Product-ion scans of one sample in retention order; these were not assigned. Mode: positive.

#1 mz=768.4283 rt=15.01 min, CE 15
mz <- c(110.072, 120.082, 129.102, 136.079, 325.693, 397.219, 630.325, 630.526, 640.343, 664.211, 675.324, 696.818, 712.969, 714.176, 714.378, 727.872, 747.546, 761.353, 761.362, 761.616, 762.879, 765.389)
h <- c(55, 33, 100, 55, 38, 52, 46, 31, 35, 39, 43, 44, 62, 31, 73, 30, 32, 35, 79, 38, 33, 33)

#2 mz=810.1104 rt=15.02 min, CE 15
mz <- c(110.072, 129.103, 226.160, 302.248, 622.617, 630.151, 655.702, 678.067, 704.814, 754.118, 780.376, 780.876, 785.837, 786.578, 795.408, 798.426, 802.140, 802.404, 807.185, 807.414, 807.564, 808.437)
h <- c(67, 61, 50, 63, 50, 71, 49, 62, 81, 50, 60, 49, 63, 68, 58, 50, 59, 50, 66, 100, 58, 67)

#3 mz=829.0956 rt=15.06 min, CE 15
mz <- c(129.102, 162.013, 162.078, 173.792, 207.033, 221.083, 250.013, 266.992, 267.001, 271.242, 281.051, 341.012, 355.069, 664.173, 764.534, 771.832, 777.407, 783.825, 824.438, 826.655, 827.247, 829.099)
h <- c(45, 19, 14, 21, 26, 43, 14, 12, 23, 12, 44, 14, 100, 14, 15, 12, 12, 14, 21, 12, 13, 77)

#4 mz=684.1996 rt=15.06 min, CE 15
mz <- c(147.067, 149.046, 207.033, 208.029, 221.084, 222.084, 223.081, 266.999, 268.001, 281.051, 324.986, 341.016, 342.015, 342.023, 343.014, 355.068, 356.067, 400.983, 429.086, 430.087, 431.088, 684.196)
h <- c(24, 10, 45, 6, 39, 14, 9, 28, 9, 24, 13, 100, 23, 9, 13, 46, 8, 17, 47, 21, 7, 9)

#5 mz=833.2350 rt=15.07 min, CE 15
mz <- c(129.104, 147.065, 207.032, 221.083, 221.088, 222.084, 266.999, 281.051, 282.053, 326.962, 341.018, 342.014, 355.071, 356.061, 356.074, 357.066, 400.984, 415.033, 417.033, 818.757, 824.491, 833.225)
h <- c(7, 20, 18, 32, 17, 11, 41, 74, 19, 14, 15, 7, 100, 15, 18, 26, 13, 12, 7, 10, 8, 11)

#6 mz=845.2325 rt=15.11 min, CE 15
mz <- c(120.079, 129.102, 136.075, 145.048, 520.250, 530.298, 542.015, 597.121, 655.866, 682.334, 682.387, 690.040, 766.860, 775.992, 781.149, 783.811, 804.762, 815.241, 821.386, 824.247, 840.490, 845.235)
h <- c(43, 56, 46, 44, 45, 59, 48, 44, 48, 55, 45, 67, 54, 57, 47, 51, 47, 53, 45, 66, 100, 52)

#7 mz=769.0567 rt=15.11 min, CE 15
mz <- c(110.072, 129.102, 136.074, 199.107, 392.153, 540.713, 639.945, 654.372, 656.223, 691.053, 694.304, 707.355, 711.362, 714.065, 718.350, 719.988, 722.197, 727.047, 737.507, 744.994, 745.863, 746.827)
h <- c(67, 83, 79, 73, 50, 54, 61, 100, 51, 52, 49, 59, 58, 61, 53, 47, 75, 61, 50, 76, 47, 67)

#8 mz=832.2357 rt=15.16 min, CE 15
mz <- c(147.065, 207.032, 221.083, 222.085, 266.998, 268.003, 281.051, 282.051, 283.047, 326.964, 327.965, 341.017, 342.021, 355.069, 356.070, 357.066, 358.068, 400.979, 415.031, 415.041, 429.091, 832.231)
h <- c(23, 23, 54, 9, 34, 7, 78, 22, 10, 13, 5, 34, 7, 100, 42, 13, 5, 6, 7, 6, 8, 9)

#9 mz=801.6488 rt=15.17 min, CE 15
mz <- c(129.103, 166.014, 184.072, 199.110, 272.088, 283.140, 553.932, 562.584, 676.393, 697.349, 707.725, 724.870, 727.783, 728.539, 744.619, 747.698, 756.363, 760.237, 772.379, 784.719, 790.888, 801.655)
h <- c(69, 32, 31, 24, 23, 32, 58, 40, 33, 24, 25, 24, 32, 40, 38, 31, 33, 25, 38, 25, 29, 100)

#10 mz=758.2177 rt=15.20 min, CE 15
mz <- c(147.066, 149.045, 207.031, 221.084, 222.084, 266.998, 281.051, 282.050, 283.045, 283.051, 326.966, 341.016, 342.017, 343.013, 355.069, 356.069, 415.035, 416.037, 429.087, 503.101, 503.112, 758.216)
h <- c(26, 9, 19, 29, 7, 12, 100, 20, 11, 6, 19, 40, 14, 6, 18, 7, 16, 7, 11, 5, 6, 7)

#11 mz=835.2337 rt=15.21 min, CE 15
mz <- c(147.065, 207.033, 221.084, 222.088, 223.082, 266.997, 268.001, 268.997, 281.051, 282.051, 282.059, 283.048, 341.020, 342.020, 343.012, 355.069, 356.069, 356.077, 357.066, 358.068, 359.063, 416.039)
h <- c(32, 26, 41, 15, 16, 25, 23, 17, 79, 44, 11, 54, 23, 18, 16, 83, 49, 13, 100, 19, 15, 13)

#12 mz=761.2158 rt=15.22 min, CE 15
mz <- c(147.064, 149.063, 207.029, 207.034, 209.032, 221.084, 222.086, 281.044, 281.051, 282.050, 283.047, 284.050, 326.970, 341.019, 342.018, 343.014, 344.014, 356.070, 357.065, 417.035, 431.086, 761.219)
h <- c(48, 13, 13, 15, 16, 47, 18, 37, 100, 57, 84, 30, 19, 53, 30, 43, 18, 19, 20, 18, 14, 15)

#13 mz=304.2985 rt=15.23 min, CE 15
mz <- c(100.077, 140.070, 158.083, 164.069, 201.175, 202.115, 203.147, 212.236, 213.234, 213.241, 218.150, 231.149, 238.237, 248.991, 249.986, 250.967, 262.181, 266.997, 269.160, 286.210, 292.137, 304.298)
h <- c(7, 5, 8, 10, 24, 5, 4, 100, 11, 9, 5, 6, 4, 5, 4, 19, 6, 9, 5, 6, 6, 57)

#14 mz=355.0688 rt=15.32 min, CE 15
mz <- c(114.967, 120.083, 127.032, 158.090, 198.975, 202.118, 206.995, 209.118, 222.937, 222.944, 223.935, 224.932, 250.968, 251.969, 252.964, 266.999, 268.002, 269.001, 285.004, 312.201, 324.983, 326.968)
h <- c(6, 8, 7, 5, 5, 5, 8, 7, 13, 7, 7, 5, 84, 14, 5, 100, 29, 11, 5, 5, 17, 10)

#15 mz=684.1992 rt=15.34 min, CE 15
mz <- c(147.065, 148.067, 169.029, 207.032, 208.032, 221.084, 266.994, 267.002, 281.051, 295.100, 324.983, 341.017, 342.018, 343.013, 355.069, 356.070, 400.984, 401.986, 429.087, 430.086, 431.083, 684.198)
h <- c(13, 7, 5, 29, 6, 37, 5, 16, 23, 5, 11, 100, 25, 9, 30, 9, 13, 10, 44, 26, 12, 8)

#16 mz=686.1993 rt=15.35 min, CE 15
mz <- c(147.067, 207.032, 208.032, 209.028, 221.085, 223.081, 267.000, 267.997, 281.051, 282.054, 283.047, 324.989, 341.017, 342.017, 343.015, 343.025, 344.014, 355.069, 356.070, 429.082, 430.089, 431.085)
h <- c(36, 66, 22, 15, 54, 29, 27, 39, 25, 17, 16, 16, 88, 100, 44, 22, 28, 26, 23, 26, 42, 48)

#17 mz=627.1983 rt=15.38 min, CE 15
mz <- c(110.062, 119.050, 121.998, 124.015, 142.026, 144.068, 146.930, 162.072, 162.078, 162.147, 228.083, 268.062, 291.181, 364.086, 378.293, 386.090, 404.092, 441.953, 447.134, 577.797, 601.264, 627.205)
h <- c(14, 10, 9, 42, 9, 9, 30, 32, 100, 11, 13, 17, 15, 14, 9, 10, 16, 10, 43, 19, 12, 27)

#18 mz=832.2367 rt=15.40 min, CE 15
mz <- c(147.066, 149.044, 207.032, 221.084, 222.085, 223.082, 266.999, 267.999, 281.051, 282.051, 283.048, 326.966, 341.018, 342.020, 355.069, 356.069, 357.066, 400.983, 415.034, 429.086, 503.105, 832.235)
h <- c(20, 6, 19, 49, 9, 4, 35, 6, 77, 19, 7, 14, 27, 4, 100, 33, 19, 10, 12, 11, 5, 11)

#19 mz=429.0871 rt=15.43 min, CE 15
mz <- c(107.948, 122.069, 137.066, 147.065, 148.070, 149.047, 207.034, 208.032, 211.121, 273.166, 311.232, 311.289, 311.296, 324.983, 325.332, 325.987, 341.011, 341.021, 342.009, 342.017, 343.018, 358.215)
h <- c(8, 9, 16, 100, 9, 22, 42, 8, 9, 8, 8, 10, 25, 39, 13, 15, 19, 98, 16, 52, 13, 8)

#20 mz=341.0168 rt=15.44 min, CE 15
mz <- c(104.070, 109.100, 163.041, 176.125, 214.110, 240.232, 241.235, 250.975, 265.021, 281.925, 296.293, 298.259, 308.957, 324.976, 324.986, 325.981, 325.992, 326.960, 326.969, 326.985, 327.966, 328.963)
h <- c(6, 11, 5, 9, 5, 100, 24, 6, 9, 7, 6, 10, 7, 8, 37, 8, 12, 29, 62, 15, 16, 6)

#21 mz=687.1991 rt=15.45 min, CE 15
mz <- c(138.055, 147.067, 207.032, 221.086, 222.084, 223.084, 266.999, 268.002, 268.993, 281.047, 283.044, 341.019, 342.019, 343.013, 343.023, 344.015, 355.066, 357.066, 402.984, 431.087, 432.082, 626.077)
h <- c(26, 37, 86, 65, 23, 31, 40, 29, 45, 50, 55, 84, 50, 100, 30, 40, 35, 57, 25, 86, 29, 27)

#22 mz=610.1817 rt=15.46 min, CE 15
mz <- c(147.066, 203.102, 221.083, 221.089, 231.044, 265.036, 267.000, 267.995, 268.005, 268.997, 281.048, 281.054, 283.048, 326.971, 328.960, 341.015, 355.070, 356.061, 356.071, 357.075, 384.957, 400.984)
h <- c(23, 10, 30, 10, 37, 6, 55, 13, 7, 6, 31, 13, 9, 9, 6, 6, 100, 6, 14, 7, 6, 9)

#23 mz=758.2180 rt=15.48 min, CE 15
mz <- c(147.066, 149.045, 207.032, 221.084, 222.086, 266.999, 281.050, 282.050, 283.048, 326.965, 341.016, 342.016, 343.016, 355.061, 355.070, 415.033, 416.037, 417.033, 429.086, 430.088, 503.105, 758.221)
h <- c(33, 7, 24, 35, 9, 15, 100, 28, 12, 16, 51, 16, 8, 5, 16, 12, 6, 5, 17, 8, 13, 11)

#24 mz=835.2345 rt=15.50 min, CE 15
mz <- c(147.066, 207.031, 209.030, 220.901, 221.084, 222.084, 223.080, 267.000, 267.999, 268.995, 281.050, 282.049, 283.048, 326.966, 341.018, 342.015, 343.019, 355.069, 356.070, 357.067, 358.063, 835.246)
h <- c(31, 22, 15, 10, 58, 22, 32, 40, 14, 20, 90, 27, 52, 15, 36, 31, 12, 100, 72, 95, 20, 11)

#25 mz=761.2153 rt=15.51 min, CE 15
mz <- c(142.873, 147.066, 148.067, 149.046, 207.032, 221.084, 266.999, 281.047, 281.055, 282.050, 283.048, 284.047, 285.047, 326.964, 328.963, 341.017, 342.012, 343.013, 357.064, 417.031, 431.085, 505.101)
h <- c(41, 69, 20, 19, 60, 51, 24, 86, 61, 100, 88, 26, 23, 23, 19, 38, 28, 60, 17, 20, 24, 35)

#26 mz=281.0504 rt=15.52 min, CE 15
mz <- c(133.015, 178.966, 179.001, 179.966, 191.002, 192.980, 202.048, 205.015, 207.011, 207.032, 222.936, 248.982, 248.989, 249.983, 250.964, 250.971, 250.983, 265.020, 266.018, 266.997, 267.995, 281.052)
h <- c(9, 14, 28, 9, 39, 38, 23, 18, 10, 18, 34, 43, 100, 17, 25, 14, 34, 75, 15, 20, 9, 57)

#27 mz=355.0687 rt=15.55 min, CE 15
mz <- c(178.962, 178.967, 222.937, 222.942, 244.753, 250.968, 251.967, 252.947, 252.964, 253.969, 266.999, 267.997, 268.974, 268.991, 269.002, 279.249, 285.007, 324.984, 324.990, 325.985, 326.964, 341.018)
h <- c(6, 5, 13, 5, 6, 100, 14, 5, 19, 6, 89, 10, 6, 16, 5, 21, 8, 13, 7, 6, 21, 11)

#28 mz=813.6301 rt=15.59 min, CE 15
mz <- c(166.086, 176.109, 184.076, 219.115, 274.071, 281.052, 298.137, 299.061, 306.205, 341.019, 341.296, 402.913, 466.730, 558.979, 559.460, 773.458, 787.442, 787.588, 788.618, 794.473, 811.742, 813.620)
h <- c(9, 8, 19, 9, 8, 18, 7, 6, 6, 7, 6, 6, 9, 7, 9, 8, 6, 7, 9, 9, 11, 100)

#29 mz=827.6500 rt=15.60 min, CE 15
mz <- c(161.130, 164.070, 188.143, 295.164, 536.745, 575.236, 587.494, 615.215, 617.076, 638.205, 753.735, 760.415, 768.920, 769.440, 770.558, 802.619, 809.522, 809.740, 814.447, 818.382, 827.643, 827.659)
h <- c(11, 16, 12, 11, 10, 10, 12, 14, 13, 10, 10, 11, 15, 16, 10, 12, 12, 14, 14, 13, 75, 100)

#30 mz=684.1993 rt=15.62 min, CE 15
mz <- c(147.066, 149.044, 207.031, 208.030, 221.084, 222.085, 223.082, 266.998, 267.999, 281.051, 282.054, 324.985, 341.017, 342.018, 343.015, 355.070, 356.073, 400.990, 429.086, 430.084, 430.093, 431.085)
h <- c(27, 5, 36, 5, 27, 8, 5, 28, 7, 22, 6, 17, 100, 35, 20, 28, 7, 6, 44, 9, 9, 11)

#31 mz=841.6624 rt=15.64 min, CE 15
mz <- c(167.090, 177.167, 220.119, 320.812, 438.970, 440.145, 521.452, 586.486, 601.520, 618.398, 626.545, 708.877, 716.791, 741.312, 742.159, 768.823, 786.379, 788.675, 796.824, 798.380, 806.905, 841.659)
h <- c(5, 4, 3, 4, 19, 7, 4, 4, 6, 4, 7, 11, 5, 4, 5, 8, 4, 4, 5, 4, 4, 100)

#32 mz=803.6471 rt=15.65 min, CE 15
mz <- c(175.106, 185.074, 187.112, 205.049, 212.850, 300.260, 312.211, 314.281, 418.258, 441.438, 521.448, 532.527, 535.470, 547.476, 563.490, 563.507, 575.492, 656.203, 661.888, 736.069, 763.416, 803.647)
h <- c(7, 5, 9, 59, 6, 7, 7, 20, 5, 38, 7, 5, 26, 7, 7, 8, 9, 5, 7, 7, 10, 100)

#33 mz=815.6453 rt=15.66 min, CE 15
mz <- c(107.121, 108.089, 121.103, 133.931, 133.957, 184.075, 190.202, 215.130, 291.983, 344.268, 355.057, 417.018, 521.398, 547.466, 552.920, 575.513, 592.275, 687.677, 755.116, 755.192, 799.674, 815.650)
h <- c(14, 4, 3, 6, 5, 4, 18, 3, 23, 3, 3, 5, 5, 7, 4, 3, 3, 3, 6, 4, 4, 100)

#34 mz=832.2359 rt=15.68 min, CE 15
mz <- c(147.066, 207.032, 221.084, 222.086, 266.999, 267.998, 281.051, 282.046, 282.053, 283.046, 326.964, 341.017, 342.017, 355.069, 356.069, 357.063, 357.072, 400.980, 415.035, 429.086, 503.106, 832.238)
h <- c(18, 16, 45, 8, 31, 10, 60, 8, 12, 12, 14, 29, 9, 100, 31, 10, 6, 7, 11, 8, 4, 8)

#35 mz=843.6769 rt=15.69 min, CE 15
mz <- c(131.048, 176.028, 192.033, 232.168, 283.221, 301.202, 356.070, 359.255, 547.462, 549.484, 573.485, 573.497, 581.406, 621.518, 691.177, 698.435, 751.182, 758.840, 810.510, 815.680, 841.653, 843.673)
h <- c(5, 17, 28, 5, 7, 4, 5, 5, 6, 4, 8, 5, 5, 4, 4, 4, 4, 7, 5, 6, 5, 100)

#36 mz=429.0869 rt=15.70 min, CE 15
mz <- c(119.067, 125.981, 137.044, 147.066, 148.064, 149.044, 191.000, 207.030, 209.030, 275.117, 324.980, 325.986, 326.957, 326.967, 326.985, 341.015, 341.022, 342.016, 343.015, 344.020, 375.244, 386.957)
h <- c(5, 12, 6, 100, 6, 8, 9, 15, 5, 6, 24, 8, 9, 41, 5, 44, 15, 22, 18, 6, 5, 7)

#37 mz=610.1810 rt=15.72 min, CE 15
mz <- c(102.971, 131.046, 147.066, 207.033, 221.080, 221.086, 222.085, 231.044, 266.997, 267.003, 267.994, 268.003, 268.998, 281.051, 282.048, 283.046, 326.964, 355.070, 356.068, 357.063, 400.983, 401.988)
h <- c(16, 6, 23, 7, 14, 31, 7, 27, 61, 28, 10, 8, 6, 46, 10, 7, 7, 100, 40, 13, 26, 8)

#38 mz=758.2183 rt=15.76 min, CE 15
mz <- c(147.066, 149.045, 207.032, 208.033, 221.084, 222.084, 267.000, 281.050, 282.052, 283.049, 326.965, 327.966, 341.017, 342.016, 343.017, 355.070, 415.036, 429.087, 430.088, 503.106, 504.104, 758.219)
h <- c(25, 8, 20, 6, 28, 7, 11, 100, 26, 10, 18, 5, 50, 15, 7, 17, 18, 16, 7, 13, 8, 9)

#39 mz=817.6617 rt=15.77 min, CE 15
mz <- c(103.112, 133.085, 147.116, 217.194, 253.143, 265.255, 267.003, 281.052, 285.008, 311.261, 521.458, 523.464, 547.460, 547.474, 548.475, 549.475, 549.492, 560.295, 575.496, 664.306, 815.654, 817.661)
h <- c(41, 4, 4, 5, 4, 4, 5, 6, 4, 12, 8, 5, 5, 7, 5, 13, 28, 6, 4, 4, 6, 100)

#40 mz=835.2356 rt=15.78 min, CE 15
mz <- c(147.065, 171.077, 221.085, 222.084, 223.082, 267.000, 268.997, 281.051, 282.050, 283.046, 342.016, 343.011, 355.068, 356.065, 356.073, 357.065, 357.071, 358.067, 537.488, 549.487, 563.501, 564.504)
h <- c(34, 36, 76, 35, 37, 30, 30, 66, 55, 55, 26, 22, 100, 49, 42, 47, 52, 30, 21, 21, 44, 25)

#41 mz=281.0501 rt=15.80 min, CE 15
mz <- c(151.194, 178.965, 178.997, 179.002, 191.001, 192.001, 192.982, 202.047, 205.013, 205.020, 207.032, 248.988, 249.990, 250.967, 250.985, 250.997, 251.970, 265.018, 266.021, 266.994, 267.002, 281.052)
h <- c(47, 16, 7, 11, 26, 9, 8, 9, 7, 16, 25, 100, 17, 32, 21, 9, 8, 56, 8, 8, 11, 19)

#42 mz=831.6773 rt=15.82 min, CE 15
mz <- c(147.065, 149.045, 207.032, 221.084, 222.085, 266.999, 268.000, 281.050, 282.051, 283.048, 326.967, 341.017, 342.017, 355.069, 356.069, 357.067, 400.983, 415.036, 429.087, 456.730, 503.104, 831.678)
h <- c(17, 6, 24, 58, 16, 41, 7, 92, 21, 12, 8, 38, 8, 100, 38, 19, 9, 15, 8, 6, 10, 14)

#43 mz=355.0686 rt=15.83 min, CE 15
mz <- c(178.963, 206.995, 222.937, 223.939, 250.967, 251.962, 251.970, 252.946, 252.964, 266.998, 267.998, 268.977, 268.995, 269.001, 296.916, 324.983, 324.990, 325.984, 326.962, 326.982, 341.016, 355.066)
h <- c(6, 3, 14, 3, 40, 4, 11, 4, 13, 100, 17, 9, 5, 5, 5, 9, 8, 6, 13, 3, 11, 12)

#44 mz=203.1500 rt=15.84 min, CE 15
mz <- c(100.942, 112.077, 115.007, 115.083, 119.074, 122.070, 133.075, 145.100, 148.075, 156.095, 158.126, 158.131, 162.088, 163.071, 175.089, 176.108, 177.113, 178.124, 178.128, 186.098, 192.086, 203.153)
h <- c(25, 14, 100, 13, 19, 13, 21, 12, 33, 16, 31, 38, 13, 11, 21, 16, 12, 12, 13, 16, 12, 33)

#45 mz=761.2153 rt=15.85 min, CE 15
mz <- c(147.066, 148.065, 149.045, 207.030, 221.085, 222.086, 223.084, 281.051, 282.052, 283.045, 283.051, 284.047, 328.969, 341.018, 342.014, 343.014, 343.023, 355.066, 357.068, 430.090, 431.082, 505.101)
h <- c(50, 19, 14, 34, 30, 19, 21, 100, 76, 54, 43, 19, 19, 51, 27, 44, 13, 16, 19, 26, 13, 16)

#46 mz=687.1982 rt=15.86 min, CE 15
mz <- c(147.066, 207.031, 208.033, 209.034, 221.083, 222.084, 223.079, 266.997, 267.998, 268.995, 281.050, 283.047, 341.014, 342.020, 343.014, 344.015, 355.070, 357.069, 429.088, 430.082, 431.083, 432.082)
h <- c(30, 40, 15, 20, 34, 14, 21, 23, 22, 25, 27, 18, 37, 23, 100, 29, 15, 14, 14, 19, 36, 26)

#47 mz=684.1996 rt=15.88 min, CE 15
mz <- c(147.066, 149.043, 207.032, 221.084, 222.084, 266.993, 267.001, 268.994, 281.051, 324.988, 341.016, 342.017, 343.014, 344.017, 355.070, 356.068, 400.984, 429.087, 430.086, 431.083, 573.071, 684.205)
h <- c(25, 5, 29, 34, 9, 10, 20, 5, 25, 15, 100, 29, 13, 6, 34, 10, 15, 47, 19, 10, 7, 8)

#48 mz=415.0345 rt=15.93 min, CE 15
mz <- c(115.055, 247.107, 278.975, 296.915, 297.915, 312.947, 326.157, 326.965, 327.960, 327.969, 328.964, 329.962, 330.960, 382.188, 382.970, 384.941, 384.955, 399.000, 400.980, 400.987, 401.978, 415.037)
h <- c(3, 4, 3, 6, 3, 5, 3, 100, 12, 16, 26, 4, 4, 5, 4, 3, 13, 3, 8, 18, 3, 11)

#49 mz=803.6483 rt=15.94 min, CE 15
mz <- c(130.108, 137.094, 210.153, 309.280, 373.214, 438.422, 496.730, 499.720, 506.054, 509.383, 535.466, 535.475, 535.485, 552.502, 595.055, 605.554, 675.962, 775.681, 778.682, 794.762, 803.643, 803.659)
h <- c(13, 14, 10, 11, 14, 14, 13, 16, 14, 17, 15, 31, 17, 18, 20, 16, 11, 11, 12, 11, 46, 100)

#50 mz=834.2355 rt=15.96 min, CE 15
mz <- c(147.066, 207.033, 213.103, 221.083, 222.085, 223.085, 266.999, 267.999, 281.051, 282.053, 283.047, 326.967, 341.018, 342.017, 343.013, 355.070, 356.067, 357.061, 357.070, 358.064, 537.486, 563.495)
h <- c(37, 19, 22, 57, 29, 18, 51, 26, 100, 54, 42, 25, 25, 25, 17, 100, 68, 21, 35, 16, 15, 22)

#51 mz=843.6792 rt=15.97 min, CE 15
mz <- c(105.880, 111.142, 251.167, 281.049, 282.273, 311.254, 361.393, 490.655, 524.474, 537.477, 547.475, 548.443, 549.481, 575.495, 620.235, 623.031, 666.649, 715.732, 740.648, 824.634, 833.695, 843.677)
h <- c(5, 14, 3, 3, 2, 3, 7, 3, 3, 3, 11, 3, 4, 11, 2, 3, 3, 3, 3, 3, 3, 100)

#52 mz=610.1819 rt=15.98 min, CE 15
mz <- c(147.066, 207.034, 221.083, 222.084, 231.041, 248.988, 250.970, 265.020, 266.999, 267.999, 268.997, 281.051, 282.049, 283.051, 326.963, 355.069, 356.068, 357.066, 400.984, 401.980, 415.037, 416.040)
h <- c(21, 9, 70, 14, 8, 5, 9, 12, 69, 20, 19, 59, 6, 7, 14, 100, 36, 23, 22, 10, 5, 7)

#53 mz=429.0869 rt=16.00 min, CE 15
mz <- c(147.067, 148.063, 149.044, 150.045, 190.021, 190.998, 207.029, 207.034, 208.032, 324.979, 324.989, 325.987, 325.998, 326.968, 327.969, 341.018, 341.038, 342.008, 342.018, 343.015, 400.982, 429.082)
h <- c(28, 7, 8, 7, 5, 5, 6, 18, 5, 6, 31, 11, 5, 15, 8, 100, 4, 8, 20, 30, 4, 6)

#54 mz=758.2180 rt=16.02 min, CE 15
mz <- c(147.066, 149.046, 207.032, 221.084, 222.085, 266.998, 281.051, 282.051, 283.048, 324.987, 326.966, 341.017, 342.018, 343.017, 355.068, 415.036, 416.037, 429.088, 430.085, 503.104, 504.106, 758.224)
h <- c(24, 7, 20, 30, 8, 14, 100, 24, 11, 7, 17, 45, 16, 6, 15, 16, 6, 18, 7, 10, 6, 6)

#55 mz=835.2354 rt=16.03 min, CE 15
mz <- c(147.066, 148.934, 207.031, 221.086, 223.083, 266.999, 268.000, 268.998, 281.051, 282.051, 283.044, 283.053, 341.015, 342.019, 355.069, 356.067, 357.066, 537.485, 551.501, 563.504, 565.517, 835.238)
h <- c(52, 29, 29, 71, 32, 32, 26, 23, 69, 55, 22, 27, 24, 26, 98, 63, 100, 33, 28, 36, 25, 22)

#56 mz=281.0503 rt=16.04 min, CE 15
mz <- c(176.988, 178.962, 179.002, 179.152, 191.001, 191.998, 202.052, 202.998, 204.002, 205.016, 207.032, 222.934, 248.989, 249.988, 249.996, 250.969, 250.988, 265.019, 266.021, 267.000, 267.016, 281.054)
h <- c(11, 12, 10, 11, 32, 12, 9, 8, 10, 28, 22, 23, 100, 21, 10, 34, 24, 55, 10, 23, 18, 45)

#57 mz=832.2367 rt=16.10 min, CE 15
mz <- c(147.066, 207.031, 221.085, 222.086, 266.999, 267.997, 281.050, 282.050, 283.049, 326.965, 341.012, 341.018, 342.020, 355.069, 356.070, 357.060, 357.072, 400.987, 415.028, 415.037, 503.106, 832.234)
h <- c(18, 18, 50, 10, 35, 8, 88, 19, 11, 13, 8, 22, 6, 100, 38, 8, 10, 9, 8, 7, 6, 17)

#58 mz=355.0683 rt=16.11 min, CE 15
mz <- c(178.959, 178.965, 196.970, 204.032, 206.991, 222.937, 224.932, 250.968, 251.962, 251.971, 252.963, 266.999, 267.997, 268.978, 268.996, 294.938, 324.988, 325.986, 326.963, 326.971, 326.987, 341.013)
h <- c(5, 10, 4, 5, 4, 7, 5, 77, 9, 12, 5, 100, 22, 6, 12, 4, 25, 4, 18, 8, 4, 4)

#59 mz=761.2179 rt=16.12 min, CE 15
mz <- c(147.066, 148.067, 149.062, 207.032, 221.085, 223.083, 266.996, 281.050, 282.051, 283.049, 284.049, 326.967, 327.962, 341.018, 342.019, 343.014, 344.018, 355.068, 357.065, 417.030, 417.038, 505.103)
h <- c(32, 16, 12, 35, 53, 18, 13, 99, 60, 100, 18, 15, 16, 22, 32, 50, 13, 24, 15, 17, 11, 11)

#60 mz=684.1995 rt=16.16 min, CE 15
mz <- c(147.065, 149.046, 207.033, 208.030, 208.035, 221.084, 222.084, 266.998, 267.998, 281.051, 282.052, 324.985, 325.985, 341.017, 342.017, 343.013, 355.068, 356.070, 400.982, 429.088, 430.087, 684.193)
h <- c(23, 6, 31, 5, 5, 35, 7, 27, 7, 26, 8, 18, 5, 100, 24, 21, 34, 12, 12, 46, 16, 6)

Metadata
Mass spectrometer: Waters SYNAPT G2-S
